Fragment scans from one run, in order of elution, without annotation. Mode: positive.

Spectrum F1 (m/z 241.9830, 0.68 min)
{84.959, 9999},{108.964, 799},{138.977, 1855},{154.962, 855},{182.961, 2204},{200.981, 1777},{216.958, 1147},{218.985, 787},{234.968, 911},{236.946, 754}

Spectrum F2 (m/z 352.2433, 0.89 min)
{70.069, 598},{100.076, 984},{101.070, 902},{143.079, 788},{145.027, 914},{163.039, 9999},{192.138, 616},{194.153, 9262},{195.159, 1077},{196.169, 3686}

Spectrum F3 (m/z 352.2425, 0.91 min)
{72.081, 563},{100.076, 1024},{101.072, 606},{110.096, 851},{163.039, 9999},{192.136, 589},{194.154, 9931},{195.158, 903},{196.170, 4755},{218.153, 518}

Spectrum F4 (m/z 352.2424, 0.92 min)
{70.066, 566},{100.076, 743},{101.071, 536},{110.096, 1000},{145.031, 553},{163.039, 8402},{192.140, 750},{194.153, 9999},{195.158, 1384},{196.168, 3708}

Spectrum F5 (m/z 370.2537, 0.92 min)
{100.073, 2788},{101.069, 2254},{117.100, 1341},{120.079, 1304},{143.078, 1741},{147.084, 1199},{166.085, 1675},{212.162, 9999},{213.168, 2008},{214.182, 2131}

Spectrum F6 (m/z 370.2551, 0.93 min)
{71.050, 853},{100.077, 2296},{101.076, 806},{120.082, 1265},{143.080, 1097},{166.087, 1649},{166.116, 1368},{194.152, 1677},{212.166, 9999},{214.179, 2436}

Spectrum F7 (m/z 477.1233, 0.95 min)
{85.029, 367},{97.027, 752},{153.055, 542},{163.040, 9999},{164.045, 1417},{177.077, 309},{181.051, 496},{307.110, 531},{325.097, 1009},{326.103, 455}

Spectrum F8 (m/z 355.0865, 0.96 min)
{120.082, 220},{135.042, 563},{145.030, 648},{163.039, 9999},{164.043, 1070},{194.155, 246},{196.169, 1305},{197.169, 236}

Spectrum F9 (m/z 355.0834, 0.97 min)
{120.082, 225},{135.045, 252},{145.027, 612},{163.039, 9999},{164.042, 1368},{196.169, 1251}

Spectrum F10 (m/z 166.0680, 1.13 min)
{77.038, 700},{79.053, 710},{91.062, 1410},{93.069, 1237},{103.056, 5864},{107.088, 659},{119.075, 608},{120.080, 9999},{121.081, 984},{121.109, 710}

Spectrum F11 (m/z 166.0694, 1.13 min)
{77.038, 1695},{79.054, 976},{81.033, 521},{91.048, 587},{93.071, 918},{103.054, 5400},{104.055, 910},{107.048, 604},{120.081, 9999},{121.084, 852}

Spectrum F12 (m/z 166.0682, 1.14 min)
{77.037, 1750},{79.053, 790},{93.070, 716},{103.053, 5610},{104.059, 505},{105.068, 643},{107.047, 424},{107.088, 489},{120.080, 9999},{121.087, 1042}

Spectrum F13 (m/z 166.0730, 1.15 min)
{77.040, 859},{79.051, 415},{79.069, 404},{91.053, 460},{93.070, 1398},{103.054, 5112},{104.055, 460},{107.049, 342},{120.080, 9999},{121.085, 612}

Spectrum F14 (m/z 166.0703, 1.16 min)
{77.038, 1366},{79.054, 537},{81.033, 398},{91.055, 702},{93.070, 1442},{103.054, 5532},{105.068, 424},{107.049, 840},{120.082, 9999},{121.083, 910}

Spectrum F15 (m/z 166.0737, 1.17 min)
{77.036, 984},{79.056, 933},{81.033, 1225},{91.056, 673},{93.068, 1784},{102.045, 381},{103.054, 5937},{104.059, 559},{120.081, 9999},{121.083, 1517}

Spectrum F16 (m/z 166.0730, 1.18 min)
{77.038, 812},{79.053, 449},{80.059, 375},{81.033, 681},{91.054, 1573},{93.070, 1312},{103.054, 5659},{107.046, 545},{120.081, 9999},{121.084, 1426}

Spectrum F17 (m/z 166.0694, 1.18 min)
{77.050, 365},{79.052, 1161},{81.034, 544},{91.055, 1027},{93.068, 1598},{103.055, 6196},{104.056, 662},{107.045, 381},{120.080, 9999},{121.085, 1133}

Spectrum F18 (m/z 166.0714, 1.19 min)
{77.038, 674},{79.054, 833},{81.036, 389},{93.069, 860},{103.055, 5497},{104.064, 586},{120.080, 9999},{121.033, 296},{121.085, 1337}

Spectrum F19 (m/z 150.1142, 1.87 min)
{65.045, 692},{79.052, 522},{91.087, 628},{107.074, 9999},{108.077, 554},{108.111, 1065}

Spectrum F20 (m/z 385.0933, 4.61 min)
{83.009, 647},{97.027, 878},{117.032, 470},{119.082, 514},{159.082, 443},{163.039, 9999},{164.041, 2207},{167.070, 1001},{169.088, 434},{261.196, 452}

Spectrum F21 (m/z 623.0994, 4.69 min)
{147.060, 482},{163.040, 1067},{181.061, 439},{271.059, 9999},{272.071, 1110},{273.063, 826},{325.109, 1024},{389.161, 447},{447.085, 1058}

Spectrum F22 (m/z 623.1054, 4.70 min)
{97.046, 432},{163.039, 1887},{271.059, 9999},{272.061, 1878},{273.092, 723},{309.086, 432},{315.086, 456},{325.094, 550},{447.090, 1423},{448.083, 747}

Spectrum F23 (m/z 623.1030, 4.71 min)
{163.038, 1282},{163.077, 299},{271.061, 9999},{272.062, 1144},{273.098, 380},{325.091, 252},{447.078, 499},{448.179, 256},{477.148, 242},{550.216, 271}

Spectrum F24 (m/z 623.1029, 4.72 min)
{113.094, 332},{163.039, 1279},{245.090, 267},{271.061, 9999},{272.067, 2290},{273.060, 283},{309.090, 283},{447.094, 1081},{448.101, 294}

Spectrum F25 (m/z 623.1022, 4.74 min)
{163.042, 1384},{203.102, 390},{245.001, 283},{271.061, 9999},{272.064, 1710},{274.072, 406},{325.090, 363},{325.156, 299},{447.088, 935},{448.090, 433}

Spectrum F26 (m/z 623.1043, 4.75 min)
{161.078, 340},{163.035, 1238},{271.061, 9999},{272.061, 1632},{287.116, 296},{309.093, 267},{325.093, 432},{447.087, 1000},{448.096, 675},{449.877, 262}

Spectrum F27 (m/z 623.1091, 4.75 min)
{141.019, 316},{163.039, 997},{271.062, 9999},{272.062, 1726},{282.116, 301},{325.084, 763},{326.099, 301},{447.105, 982},{448.103, 292},{449.103, 335}

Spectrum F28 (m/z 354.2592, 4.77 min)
{79.053, 646},{100.076, 856},{101.072, 1451},{107.083, 638},{109.101, 780},{143.080, 965},{149.096, 864},{196.170, 9999},{197.174, 1820},{206.160, 554}

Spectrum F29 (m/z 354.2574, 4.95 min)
{88.075, 370},{90.092, 538},{100.075, 1141},{101.073, 1070},{107.087, 518},{117.102, 392},{143.087, 680},{196.169, 9999},{197.173, 1188},{206.153, 356}

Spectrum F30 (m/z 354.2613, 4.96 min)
{71.049, 436},{90.090, 446},{100.075, 1099},{101.072, 915},{107.089, 294},{117.100, 436},{143.082, 582},{196.170, 9999},{197.173, 1407},{206.151, 560}

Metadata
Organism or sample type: Eremophila miniata
Instrument: micrOTOF-Q II
Study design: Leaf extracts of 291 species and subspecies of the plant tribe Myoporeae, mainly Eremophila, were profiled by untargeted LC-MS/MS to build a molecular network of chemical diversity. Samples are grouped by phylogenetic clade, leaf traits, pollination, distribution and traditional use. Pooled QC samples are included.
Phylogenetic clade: h10
Material: leaf extract
Setting: eremean
Title: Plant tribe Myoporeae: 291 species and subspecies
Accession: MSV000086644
